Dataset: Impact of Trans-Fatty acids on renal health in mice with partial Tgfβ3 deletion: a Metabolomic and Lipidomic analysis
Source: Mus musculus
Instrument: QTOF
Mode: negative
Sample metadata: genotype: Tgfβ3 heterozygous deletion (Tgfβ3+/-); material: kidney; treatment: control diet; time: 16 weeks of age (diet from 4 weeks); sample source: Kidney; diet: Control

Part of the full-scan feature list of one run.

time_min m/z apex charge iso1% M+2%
32.51 650.865 1.2e3 - - -
32.53 396.891 2.8e3 - - -
32.53 224.996 1.2e3 - - -
32.53 260.916 1.0e3 - - -
32.53 464.878 1.0e3 - - -
32.53 262.911 9.8e2 - - -
32.53 404.978 9.4e2 - - -
32.54 968.004 3.2e3 - - -
32.54 560.978 1.3e3 - - -
32.54 233.945 9.7e2 - - -
32.56 393.894 2.2e3 - - -
32.56 325.906 2.1e3 - - -
32.56 510.981 1.2e3 - - -
32.56 256.894 9.2e2 - - -
32.59 270.981 1.0e3 - - -
32.61 326.903 3.7e3 - - -
32.61 340.856 1.2e3 - - -
32.61 476.831 9.5e2 - - -
32.61 540.821 8.8e2 - - -
32.63 257.919 2.3e3 - - -
32.63 188.946 1.8e3 - - -
32.63 232.938 9.7e2 - - -
32.63 218.924 9.5e2 - - -
32.64 200.940 2.2e3 - - -
32.64 203.972 1.6e3 - - -
32.64 139.892 1.5e3 - - -
32.64 472.835 1.3e3 - - -
32.64 174.933 1.0e3 - - -
32.64 216.944 9.1e2 - - -
32.64 676.796 8.8e2 - - -
32.66 202.940 3.3e3 - - -
32.66 333.077 3.2e3 - - -
32.66 104.996 1.4e3 - - -
32.66 175.910 1.1e3 - - -
32.66 324.990 1.1e3 - - -
32.66 1194.922 1.0e3 - - -
32.66 147.893 9.6e2 - - -
32.66 349.903 9.2e2 - - -
32.68 201.941 3.0e3 - - -
32.68 542.967 3.0e3 - - -
32.68 126.936 2.3e3 - - -
32.68 144.959 2.2e3 - - -
32.68 137.024 2.2e3 - - -
32.68 225.056 2.0e3 - - -
32.68 241.051 1.9e3 - - -
32.68 423.126 1.7e3 - - -
32.68 129.945 1.5e3 - - -
32.68 424.984 1.5e3 - - -
32.68 149.024 1.5e3 - - -
32.68 173.909 1.5e3 - - -
32.68 304.983 1.4e3 - - -
32.68 605.159 1.2e3 - - -
32.68 108.022 1.0e3 - - -
32.68 177.055 9.8e2 - - -
32.68 107.051 9.7e2 - - -
32.68 272.866 9.2e2 - - -
32.68 404.979 9.2e2 - - -
32.69 146.898 3.7e3 - - -
32.69 227.071 3.1e3 - - -
32.69 143.897 3.0e3 - - -
32.69 140.900 2.8e3 - - -
32.69 198.941 2.7e3 - - -
32.69 135.045 2.7e3 - - -
32.69 335.862 2.5e3 - - -
32.69 254.986 2.3e3 - - -
32.69 100.953 2.3e3 - - -
32.69 206.942 2.2e3 - - -
32.69 176.909 2.1e3 - - -
32.69 203.941 2.0e3 - - -
32.69 255.067 1.7e3 - - -
32.69 147.045 1.7e3 - - -
32.69 336.861 1.6e3 - - -
32.69 174.908 1.5e3 - - -
32.69 374.987 1.2e3 - - -
32.69 271.060 1.2e3 - - -
32.69 354.980 1.2e3 - - -
32.69 211.040 1.0e3 - - -
32.69 96.939 1.0e3 - - -
32.69 103.950 9.9e2 - - -
32.69 458.861 9.0e2 - - -
32.71 57.962 3.0e3 - - -
32.71 303.912 2.5e3 - - -
32.71 390.005 2.4e3 - - -
32.71 388.874 2.2e3 - - -
32.71 466.037 1.9e3 - - -
32.71 512.974 1.8e3 - - -
32.71 324.883 1.7e3 - - -
32.71 322.889 1.6e3 - - -
32.71 262.940 1.4e3 - - -
32.71 212.048 1.3e3 - - -
32.71 376.927 1.1e3 - - -
32.71 274.961 1.1e3 - - -
32.71 211.077 1.0e3 - - -
32.71 592.836 1.0e3 - - -
32.71 403.985 9.9e2 - - -
32.71 178.911 9.7e2 - - -
32.73 278.914 3.3e3 - - -
32.73 160.977 2.9e3 - - -
32.73 372.901 2.7e3 - - -
32.73 440.888 2.5e3 - - -
